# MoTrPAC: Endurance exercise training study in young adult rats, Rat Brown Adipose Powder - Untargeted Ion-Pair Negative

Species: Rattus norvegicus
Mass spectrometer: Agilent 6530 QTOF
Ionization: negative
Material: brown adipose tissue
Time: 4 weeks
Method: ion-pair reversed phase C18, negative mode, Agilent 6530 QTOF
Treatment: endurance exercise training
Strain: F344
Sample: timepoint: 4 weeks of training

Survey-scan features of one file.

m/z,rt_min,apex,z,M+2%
1134.998,14.25,3.5e3,1,95
1190.999,14.25,3.4e3,1,100
1102.996,14.25,3.3e3,-,-
1158.997,14.25,3.3e3,-,-
1142.996,14.25,3.2e3,1,109
1120.997,14.25,3.2e3,-,-
1032.993,14.25,3.2e3,-,-
583.256,14.25,3.1e3,-,-
1052.004,14.25,3.0e3,-,-
1058.993,14.25,3.0e3,-,-
1062.994,14.25,2.9e3,-,-
1046.991,14.25,2.9e3,-,-
1043.999,14.25,2.8e3,-,-
997.991,14.25,2.7e3,-,-
1018.987,14.25,2.4e3,-,-
1012.981,14.25,2.3e3,-,-
1006.987,14.25,2.2e3,-,-
415.333,14.25,2.2e3,-,-
484.254,14.27,5.2e3,1,-
983.962,14.27,4.6e3,-,-
1196.011,14.27,4.1e3,-,-
1116.995,14.27,3.7e3,1,-
1161.001,14.27,3.3e3,1,-
1080.990,14.27,3.1e3,-,-
1108.994,14.27,3.1e3,1,-
1078.993,14.27,3.1e3,-,-
1174.998,14.27,3.1e3,-,-
516.230,14.27,3.0e3,-,-
1113.000,14.27,2.9e3,-,-
1098.005,14.27,2.9e3,-,-
1056.989,14.27,2.9e3,-,-
1026.987,14.27,2.8e3,-,-
1070.992,14.27,2.7e3,-,-
974.000,14.27,2.6e3,-,-
1020.988,14.27,2.5e3,-,-
1014.234,14.27,2.3e3,-,-
966.991,14.27,2.3e3,-,-
974.986,14.27,2.2e3,-,-
316.907,14.29,7.1e3,-,-
434.266,14.29,6.6e3,1,-
992.254,14.29,5.3e3,1,-
1179.000,14.29,4.2e3,-,-
1123.998,14.29,3.4e3,-,-
1185.001,14.29,3.3e3,-,-
1173.000,14.29,3.3e3,-,-
1092.993,14.29,3.2e3,-,-
1076.993,14.29,3.2e3,-,-
1126.996,14.29,3.2e3,1,99
1156.010,14.29,3.1e3,-,-
1064.990,14.29,3.1e3,-,-
1140.003,14.29,3.1e3,-,-
1106.994,14.29,3.0e3,-,-
1108.017,14.29,3.0e3,-,-
1046.008,14.29,2.9e3,-,-
1022.997,14.29,2.8e3,-,-
986.990,14.29,2.7e3,-,-
994.989,14.29,2.6e3,-,-
512.284,14.29,2.6e3,-,-
295.213,14.29,2.6e3,-,-
1013.999,14.29,2.5e3,-,-
686.177,14.29,2.3e3,-,-
941.094,14.29,2.2e3,-,-
1037.986,14.30,5.7e3,-,-
952.995,14.30,4.7e3,-,-
1026.001,14.30,3.5e3,-,-
1168.011,14.30,3.4e3,-,-
1030.992,14.30,3.3e3,-,-
1048.004,14.30,3.1e3,1,-
1050.993,14.30,3.0e3,-,-
1034.993,14.30,2.9e3,1,-
1068.004,14.30,2.8e3,-,-
1188.009,14.30,2.8e3,-,-
1022.004,14.30,2.6e3,-,-
998.000,14.30,2.6e3,-,-
961.997,14.30,2.3e3,-,-
927.993,14.30,2.2e3,-,-
231.934,14.32,5.6e3,-,-
1168.998,14.32,3.5e3,-,-
1114.990,14.32,3.4e3,1,-
1090.006,14.32,3.3e3,1,-
1076.008,14.32,3.1e3,-,-
1132.009,14.32,3.0e3,-,-
1084.003,14.32,3.0e3,1,-
1053.999,14.32,3.0e3,-,-
1114.006,14.32,2.9e3,-,-
1176.007,14.32,2.9e3,-,-
573.290,14.32,2.9e3,-,-
1100.997,14.32,2.9e3,1,-
1056.005,14.32,2.8e3,-,-
1018.001,14.32,2.7e3,-,-
352.230,14.32,2.6e3,-,-
969.999,14.32,2.5e3,-,-
971.999,14.32,2.5e3,1,-
1000.984,14.32,2.1e3,-,-
527.293,14.34,5.6e3,1,-
266.201,14.34,4.3e3,-,-
1181.003,14.34,3.5e3,-,-
1148.008,14.34,3.2e3,1,-
1152.007,14.34,3.1e3,-,-
329.193,14.34,3.1e3,-,-
1060.007,14.34,3.0e3,-,-
590.285,14.34,2.5e3,-,-
542.293,14.34,2.3e3,-,-
972.231,14.35,8.4e3,1,17
995.992,14.35,3.5e3,-,-
1106.005,14.35,3.4e3,-,-
1104.005,14.35,3.4e3,-,-
1094.012,14.35,3.1e3,-,-
1174.008,14.35,3.1e3,-,-
1066.005,14.35,3.1e3,-,-
1040.000,14.35,3.0e3,1,93
1160.001,14.35,3.0e3,-,-
1054.007,14.35,3.0e3,-,-
1082.005,14.35,2.9e3,-,-
1116.014,14.35,2.7e3,-,-
954.003,14.35,2.6e3,-,-
1032.004,14.35,2.6e3,-,-
994.215,14.35,2.5e3,1,-
1014.991,14.35,2.3e3,-,-
572.287,14.37,6.3e3,-,-
744.922,14.37,4.6e3,-,-
1100.010,14.37,3.4e3,-,-
1080.003,14.37,3.2e3,-,-
1198.010,14.37,3.2e3,-,-
977.983,14.37,3.0e3,-,-
1138.007,14.37,3.0e3,-,-
1016.992,14.37,2.8e3,-,-
965.995,14.37,2.2e3,-,-
350.111,14.39,9.2e3,-,-
1134.007,14.39,3.6e3,-,-
520.059,14.39,3.4e3,-,-
1074.009,14.39,3.4e3,-,-
1092.006,14.39,3.4e3,-,-
690.006,14.39,3.4e3,-,-
1158.008,14.39,3.4e3,-,-
307.146,14.39,3.2e3,-,-
1120.005,14.39,3.1e3,-,-
1154.012,14.39,3.1e3,-,-
1088.006,14.39,3.1e3,-,-
1064.002,14.39,3.1e3,-,-
1072.007,14.39,3.1e3,-,-
1150.012,14.39,3.1e3,-,-
1078.000,14.39,3.0e3,-,-
1006.000,14.39,2.9e3,-,-
1058.002,14.39,2.7e3,-,-
859.962,14.39,2.6e3,-,-
987.993,14.39,2.6e3,-,-
774.981,14.39,2.6e3,-,-
955.994,14.39,2.5e3,-,-
435.085,14.40,3.8e3,-,-
1146.012,14.40,3.6e3,-,-
1142.008,14.40,3.6e3,-,-
1178.011,14.40,3.1e3,-,-
1050.007,14.40,2.9e3,-,-
1009.998,14.40,2.8e3,-,-
1001.996,14.40,2.6e3,1,-
947.997,14.40,2.4e3,-,-
937.994,14.40,2.2e3,1,-
309.141,14.42,5.2e3,1,-
440.142,14.42,5.1e3,1,-
1124.004,14.42,3.3e3,-,-
1126.007,14.42,2.9e3,-,-
1011.998,14.42,2.8e3,-,-
566.289,14.44,6.6e3,1,-
1146.884,14.44,5.4e3,1,-
1042.139,14.44,4.6e3,1,-
1180.013,14.44,3.6e3,-,-
1034.001,14.44,3.2e3,-,-
1023.997,14.44,3.0e3,1,-
991.999,14.44,3.0e3,-,-
1170.011,14.44,3.0e3,-,-
970.218,14.44,2.9e3,1,-
1194.013,14.44,2.8e3,-,-
951.996,14.44,2.3e3,-,-
959.996,14.44,2.3e3,-,-
958.005,14.44,2.2e3,-,-
948.236,14.45,1.2e4,1,21
891.963,14.45,9.7e3,1,-
520.267,14.45,7.3e3,1,-
1086.005,14.45,3.1e3,-,-
1020.000,14.45,3.0e3,-,-
1182.009,14.45,3.0e3,-,-
1160.007,14.45,2.9e3,-,-
989.997,14.45,2.8e3,-,-
1007.998,14.45,2.8e3,-,-
354.212,14.45,2.6e3,-,-
967.997,14.45,2.2e3,-,-
945.994,14.45,2.2e3,-,-
503.360,14.47,8.5e3,1,-
787.219,14.47,8.4e3,1,17
617.270,14.47,8.1e3,1,20
872.193,14.47,7.4e3,1,20
702.246,14.47,6.1e3,1,-
1061.912,14.47,6.0e3,-,-
957.167,14.47,5.5e3,1,22
595.289,14.47,5.4e3,-,-
379.141,14.47,4.3e3,-,-
1127.113,14.47,4.2e3,1,-
1166.009,14.47,3.2e3,-,-
1122.010,14.47,3.0e3,-,-
1164.008,14.47,3.0e3,-,-
999.995,14.47,2.5e3,-,-
1029.994,14.47,2.5e3,-,-
1115.000,14.47,2.5e3,-,-
976.940,14.49,8.6e3,-,-
1045.997,14.49,3.1e3,-,-
1112.005,14.49,3.1e3,-,-
1062.005,14.49,3.1e3,-,-
1172.011,14.49,3.1e3,-,-
1096.003,14.49,2.7e3,-,-
940.001,14.49,2.3e3,-,-
893.986,14.49,2.2e3,-,-
389.293,14.50,6.5e3,-,-
794.922,14.50,6.1e3,-,-
472.321,14.50,3.9e3,-,-
1070.001,14.50,3.5e3,-,-
1186.010,14.50,3.0e3,-,-
1190.012,14.50,3.0e3,-,-
1184.013,14.50,3.0e3,-,-
975.998,14.50,2.8e3,-,-
949.993,14.50,2.4e3,-,-
931.988,14.50,2.2e3,-,-
1016.002,14.52,3.0e3,-,-
243.187,14.52,2.9e3,-,-
1028.002,14.52,2.8e3,-,-
586.298,14.52,2.7e3,-,-
1117.004,14.52,2.6e3,-,-
1138.007,14.52,2.5e3,-,-
283.253,14.52,2.3e3,-,-
1141.001,14.52,2.3e3,-,-
1044.294,14.53,1.2e4,1,19
993.996,14.53,3.1e3,-,-
1088.257,14.53,2.5e3,-,-
388.231,14.55,7.7e3,-,-
564.295,14.55,6.2e3,-,-
291.186,14.55,3.9e3,-,-
1066.276,14.55,3.8e3,1,-
1073.999,14.55,2.7e3,-,-
1068.289,14.55,2.4e3,-,-
963.995,14.55,2.2e3,-,-
581.312,14.57,5.1e3,1,-
611.358,14.57,5.1e3,1,-
283.229,14.57,4.8e3,-,-
494.311,14.57,3.7e3,-,-
498.324,14.57,2.8e3,-,-
1049.992,14.57,2.2e3,-,-
974.257,14.58,5.2e3,1,-
768.210,14.58,4.9e3,-,-
334.194,14.58,4.6e3,-,-
853.185,14.58,3.4e3,-,-
223.163,14.58,2.5e3,-,-
683.235,14.60,8.2e3,-,-
905.984,14.60,7.8e3,-,-
505.332,14.60,6.2e3,-,-
990.961,14.60,5.5e3,-,-
1075.954,14.60,4.4e3,-,-
592.307,14.60,4.4e3,-,-
1160.915,14.60,3.6e3,-,-
1109.006,14.60,2.2e3,-,-
821.009,14.62,1.0e4,1,20
567.087,14.62,5.1e3,-,-
527.309,14.62,3.3e3,-,-
730.594,14.62,2.4e3,-,-
631.289,14.62,2.2e3,-,-
745.443,14.63,9.3e3,-,-
227.195,14.63,8.3e3,-,-
844.922,14.63,6.6e3,-,-
754.498,14.63,3.9e3,-,-
141.012,14.63,2.9e3,-,-
578.360,14.63,2.9e3,-,-
505.242,14.63,2.3e3,-,-
393.160,14.65,1.0e4,-,-
900.231,14.65,1.0e4,-,-
494.278,14.65,4.4e3,-,-
374.155,14.65,3.5e3,-,-
752.473,14.65,3.3e3,-,-
817.258,14.65,2.7e3,-,-
906.987,14.65,2.6e3,-,-
1071.183,14.65,2.3e3,1,-
985.215,14.67,7.5e3,1,-
323.162,14.67,5.5e3,-,-
1155.165,14.67,4.0e3,-,-
570.313,14.67,3.3e3,-,-
1062.000,14.67,2.6e3,-,-
568.091,14.67,2.3e3,-,-
1000.282,14.68,1.1e4,1,-
1020.309,14.68,4.2e3,1,-
1022.267,14.68,3.1e3,-,-
737.043,14.68,3.0e3,-,-
565.318,14.68,2.5e3,-,-
902.242,14.68,2.4e3,-,-
62.986,14.68,2.2e3,-,-
808.570,14.70,9.7e3,1,-
603.292,14.70,7.8e3,-,-
489.350,14.70,4.2e3,1,-
561.345,14.70,4.0e3,-,-
130.944,14.73,9.4e3,-,-
931.465,14.73,6.8e3,-,-
474.262,14.73,6.3e3,-,-
540.315,14.73,5.9e3,-,-
644.295,14.73,5.7e3,-,-
561.357,14.73,3.4e3,-,-
562.295,14.73,2.6e3,-,-
1038.022,14.73,2.5e3,-,-
474.346,14.73,2.2e3,-,-
643.274,14.75,1.1e4,-,-
953.425,14.75,7.8e3,1,-
931.442,14.75,7.5e3,1,-
474.252,14.75,6.2e3,-,-
1038.401,14.75,4.3e3,-,-
526.304,14.75,4.0e3,-,-
554.286,14.75,2.4e3,-,-
959.199,14.77,1.2e4,-,-
701.292,14.77,1.0e4,-,-
579.305,14.77,8.2e3,-,-
1044.176,14.77,7.6e3,-,-
571.855,14.77,5.7e3,-,-
567.354,14.77,4.2e3,-,-
568.358,14.77,3.2e3,-,-
231.944,14.77,2.9e3,-,-
554.301,14.77,2.4e3,-,-
765.244,14.80,1.2e4,-,-
522.303,14.80,8.9e3,-,-
850.221,14.80,8.6e3,-,-
653.244,14.80,7.5e3,-,-
677.291,14.80,5.3e3,-,-
489.366,14.80,3.8e3,1,-
741.809,14.80,3.6e3,-,-
253.217,14.80,3.5e3,-,-
896.339,14.80,3.0e3,-,-
945.479,14.80,2.9e3,-,-
1046.348,14.80,2.9e3,-,-
316.921,14.80,2.7e3,-,-
826.786,14.80,2.5e3,-,-
573.323,14.80,2.4e3,-,-
967.461,14.80,2.2e3,-,-
434.238,14.82,7.2e3,-,-
557.426,14.82,5.8e3,-,-
496.312,14.82,5.8e3,-,-
401.899,14.82,4.7e3,-,-
132.924,14.82,4.3e3,-,-
656.832,14.82,4.2e3,-,-
497.316,14.82,3.1e3,-,-
629.247,14.82,2.9e3,-,-
829.294,14.82,2.7e3,-,-
1089.990,14.82,2.4e3,-,-
323.190,14.83,8.2e3,-,-
750.073,14.83,7.8e3,1,-
835.050,14.83,5.8e3,1,-
494.298,14.83,4.9e3,-,-
920.026,14.83,4.4e3,1,-
659.342,14.83,3.1e3,-,-
1005.007,14.83,3.1e3,-,-
570.330,14.83,3.1e3,-,-
494.330,14.83,2.8e3,-,-
388.181,14.83,2.7e3,-,-
337.187,14.83,2.6e3,-,-
822.611,14.83,2.3e3,-,-
616.253,14.83,2.3e3,-,-
651.376,14.85,1.2e4,1,26
673.358,14.85,1.1e4,1,-
663.293,14.85,1.0e4,1,-
758.335,14.85,6.4e3,1,19
471.214,14.85,5.4e3,-,-
843.312,14.85,5.4e3,1,-
295.228,14.85,4.9e3,-,-
605.246,14.85,4.9e3,-,-
535.241,14.85,3.9e3,-,-
928.291,14.85,3.4e3,1,-
852.584,14.85,3.3e3,1,-
818.500,14.85,3.0e3,1,-
776.453,14.85,2.9e3,-,-
846.458,14.85,2.7e3,-,-
1013.268,14.85,2.4e3,1,-
976.306,14.87,1.2e4,1,20
552.331,14.87,1.0e4,1,-
407.189,14.87,9.4e3,1,-
645.307,14.87,8.0e3,1,-
557.385,14.87,8.0e3,-,-
378.157,14.87,4.8e3,-,-
848.454,14.87,4.6e3,1,-
225.186,14.87,4.5e3,-,-
833.465,14.87,4.3e3,1,-
461.287,14.87,3.6e3,-,-
998.287,14.87,2.7e3,-,-
640.281,14.87,2.3e3,-,-
592.252,14.88,1.0e4,1,-
561.257,14.88,7.7e3,1,-
929.494,14.88,6.6e3,1,-
802.470,14.88,4.9e3,-,-
646.233,14.88,4.3e3,-,-
1014.472,14.88,4.2e3,-,-
677.230,14.88,4.0e3,-,-
531.347,14.90,1.2e4,1,-
751.276,14.90,1.1e4,1,-
836.254,14.90,8.4e3,-,-
568.308,14.90,7.9e3,1,-
921.231,14.90,5.2e3,-,-
566.332,14.90,3.8e3,-,-
594.302,14.92,6.8e3,1,-
